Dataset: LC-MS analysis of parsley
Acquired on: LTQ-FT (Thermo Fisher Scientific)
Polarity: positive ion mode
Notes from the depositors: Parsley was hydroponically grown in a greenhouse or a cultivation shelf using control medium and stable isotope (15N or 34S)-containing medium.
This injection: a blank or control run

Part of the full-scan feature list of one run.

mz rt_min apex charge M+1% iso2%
581.5820 48.18 6.7e3 - - -
526.1932 48.22 6.2e3 - - -
352.2327 48.25 5.1e3 - - -
736.6820 48.33 5.2e3 - - -
581.5947 48.37 8.0e3 - - -
526.2061 48.37 7.4e3 - - -
650.0163 48.37 7.4e3 - - -
480.4512 48.37 5.9e3 - - -
690.6405 48.37 4.7e3 - - -
581.6128 48.41 6.4e3 - - -
526.2236 48.41 5.8e3 - - -
287.2215 48.45 5.2e3 - - -
581.5821 48.56 7.2e3 - - -
650.0025 48.56 6.3e3 - - -
249.2058 48.60 8.6e3 - - -
650.0115 48.68 6.2e3 - - -
526.1993 48.68 5.9e3 - - -
581.6002 48.75 6.6e3 - - -
526.2121 48.75 5.8e3 - - -
324.2068 48.79 8.3e3 - - -
249.2059 48.83 9.1e3 - - -
581.5711 48.83 7.5e3 - - -
649.9918 48.83 7.0e3 - - -
736.6532 48.83 4.8e3 - - -
581.5560 48.87 6.0e3 - - -
526.1828 48.94 7.5e3 - - -
650.0048 49.02 4.7e3 - - -
649.9829 49.06 5.6e3 - - -
581.5966 49.17 7.2e3 - - -
613.9045 49.17 5.1e3 - - -
266.2324 49.21 1.0e4 - - -
650.0142 49.21 6.6e3 - - -
526.2042 49.21 6.5e3 - - -
480.4487 49.21 5.5e3 - - -
526.1977 49.33 4.7e3 - - -
249.2059 49.41 8.5e3 1 14 -
480.4364 49.41 4.9e3 - - -
581.5801 49.44 7.2e3 - - -
526.1915 49.44 6.7e3 - - -
649.9980 49.44 6.5e3 - - -
581.6188 49.56 7.2e3 - - -
650.0401 49.56 6.2e3 - - -
480.4705 49.56 5.2e3 - - -
581.6121 49.60 6.0e3 - - -
526.1978 49.71 6.4e3 - - -
480.4470 49.71 4.8e3 - - -
581.6032 49.83 7.0e3 - - -
650.0248 49.83 6.3e3 - - -
613.9136 49.83 4.8e3 - - -
526.2184 49.87 6.5e3 - - -
249.2059 49.94 8.3e3 1 16 -
650.0000 50.02 6.5e3 - - -
736.6639 50.02 4.8e3 - - -
613.8901 50.02 4.8e3 - - -
480.4392 50.02 4.7e3 - - -
581.5789 50.06 5.8e3 - - -
650.0237 50.21 6.4e3 - - -
324.2068 50.25 8.5e3 - - -
526.2028 50.25 6.3e3 - - -
249.2059 50.33 9.3e3 - - -
581.6028 50.40 7.8e3 - - -
526.2120 50.44 6.9e3 - - -
480.4579 50.44 4.7e3 - - -
480.4693 50.56 4.7e3 - - -
581.6180 50.60 7.5e3 - - -
526.2274 50.60 6.4e3 - - -
613.9301 50.60 5.0e3 - - -
526.1977 50.63 6.8e3 - - -
480.4414 50.63 5.2e3 - - -
279.1589 50.75 4.9e3 - - -
266.2324 50.79 1.1e4 - - -
581.6065 50.79 8.0e3 - - -
650.0268 50.79 6.9e3 - - -
526.2163 50.79 6.5e3 - - -
480.4592 50.79 5.5e3 - - -
736.6943 50.79 4.9e3 - - -
613.9166 50.79 4.9e3 - - -
649.9973 50.90 6.1e3 - - -
613.8884 50.90 5.0e3 - - -
650.0414 50.94 6.0e3 - - -
581.5915 50.98 5.6e3 - - -
287.2215 51.02 4.7e3 - - -
249.2059 51.06 9.5e3 - - -
526.2003 51.06 4.7e3 - - -
526.2099 51.25 6.8e3 - - -
581.6004 51.29 7.0e3 - - -
613.9113 51.29 5.6e3 - - -
526.2189 51.37 6.6e3 - - -
249.2059 51.41 8.7e3 1 22 -
526.2231 51.60 7.0e3 - - -
581.5899 51.63 4.7e3 - - -
249.2059 51.71 8.1e3 - - -
736.6952 51.75 4.8e3 - - -
249.2059 51.99 8.3e3 - - -
324.2068 51.99 7.8e3 - - -
526.2323 52.03 6.7e3 - - -
480.4742 52.03 4.8e3 - - -
581.6073 52.07 8.3e3 - - -
526.2173 52.07 7.3e3 - - -
613.9184 52.07 5.0e3 - - -
650.0285 52.10 6.9e3 - - -
581.6001 52.26 6.1e3 - - -
526.2119 52.26 5.4e3 - - -
581.6303 52.30 5.3e3 - - -
650.0564 52.30 4.9e3 - - -
581.6201 52.37 7.6e3 - - -
526.2283 52.37 7.1e3 - - -
650.0461 52.37 6.5e3 - - -
480.4703 52.37 5.5e3 - - -
650.0249 52.45 5.6e3 - - -
581.6033 52.53 5.9e3 - - -
526.2225 52.60 6.6e3 - - -
249.2059 52.72 9.6e3 - - -
581.6057 52.75 6.6e3 - - -
650.0274 52.83 6.1e3 - - -
650.0348 52.87 6.7e3 - - -
613.9246 52.87 5.3e3 - - -
736.7039 52.87 4.8e3 - - -
224.1852 52.87 4.7e3 - - -
1381.2776 52.94 4.7e3 - - -
224.1855 53.06 9.6e3 - - -
207.1586 53.10 4.9e3 - - -
249.2060 53.13 8.8e3 - - -
581.6120 53.17 8.1e3 - - -
650.0245 53.17 6.8e3 - - -
613.9133 53.17 5.2e3 - - -
736.6947 53.17 4.8e3 - - -
207.1587 53.21 6.6e3 - - -
581.5990 53.25 7.5e3 - - -
480.4545 53.25 5.6e3 - - -
552.5246 53.25 4.7e3 - - -
526.2208 53.32 7.3e3 - - -
207.1591 53.32 6.4e3 1 17 -
480.4637 53.32 5.7e3 - - -
650.0406 53.44 6.0e3 - - -
581.6289 53.48 6.4e3 - - -
736.7123 53.59 5.2e3 - - -
581.6199 53.63 7.4e3 - - -
526.2295 53.63 6.5e3 - - -
480.4710 53.63 5.2e3 - - -
613.9309 53.63 4.9e3 - - -
224.1856 53.78 5.9e3 - - -
581.6266 53.90 7.5e3 - - -
526.2370 53.90 7.4e3 - - -
650.0501 53.90 7.0e3 - - -
613.9390 53.90 5.7e3 - - -
480.4763 53.90 5.5e3 - - -
736.7236 53.90 4.8e3 - - -
526.2452 54.01 6.6e3 - - -
650.0635 54.01 6.1e3 - - -
581.6380 54.09 7.0e3 - - -
480.4726 54.13 4.8e3 - - -
249.2059 54.16 8.5e3 - - -
581.6213 54.16 6.8e3 - - -
526.2308 54.16 6.6e3 - - -
650.0415 54.28 6.3e3 - - -
249.2060 54.35 8.1e3 - - -
224.1855 54.35 4.9e3 - - -
581.6285 54.43 6.4e3 - - -
526.2373 54.43 6.2e3 - - -
581.5959 54.77 5.7e3 - - -
526.2173 54.89 6.8e3 - - -
581.6082 54.92 7.2e3 - - -
581.6274 55.08 6.5e3 - - -
526.2346 55.08 6.0e3 - - -
392.2872 55.19 4.7e3 - - -
650.0473 55.23 6.3e3 - - -
581.6194 55.23 6.1e3 - - -
650.0358 55.31 6.4e3 - - -
526.2200 55.31 6.1e3 - - -
613.9222 55.31 4.8e3 - - -
650.0219 55.42 5.6e3 - - -
650.0480 55.50 6.2e3 - - -
581.6186 55.54 7.8e3 - - -
650.0379 55.54 6.7e3 - - -
480.4700 55.54 5.4e3 - - -
736.7147 55.54 5.0e3 - - -
526.2291 55.58 7.7e3 - - -
581.5879 55.62 6.3e3 - - -
526.1971 55.62 5.7e3 - - -
650.0075 55.62 5.6e3 - - -
249.2060 55.69 8.5e3 - - -
526.2240 55.73 5.5e3 - - -
581.5956 55.77 7.6e3 - - -
650.0145 55.77 7.0e3 - - -
480.4534 55.77 5.8e3 - - -
613.9039 55.77 5.3e3 - - -
690.6385 55.77 4.7e3 - - -
526.2073 55.81 7.2e3 - - -
249.2058 55.88 8.0e3 1 24 -
581.6237 55.96 5.9e3 - - -
650.0472 55.96 5.6e3 - - -
480.4493 56.03 5.6e3 - - -
526.2027 56.07 5.8e3 - - -
613.9101 56.07 4.7e3 - - -
324.2068 56.11 8.1e3 - - -
526.2061 56.18 5.7e3 - - -
249.2058 56.34 9.1e3 - - -
392.2873 56.34 5.8e3 - - -
526.2284 56.37 7.3e3 - - -
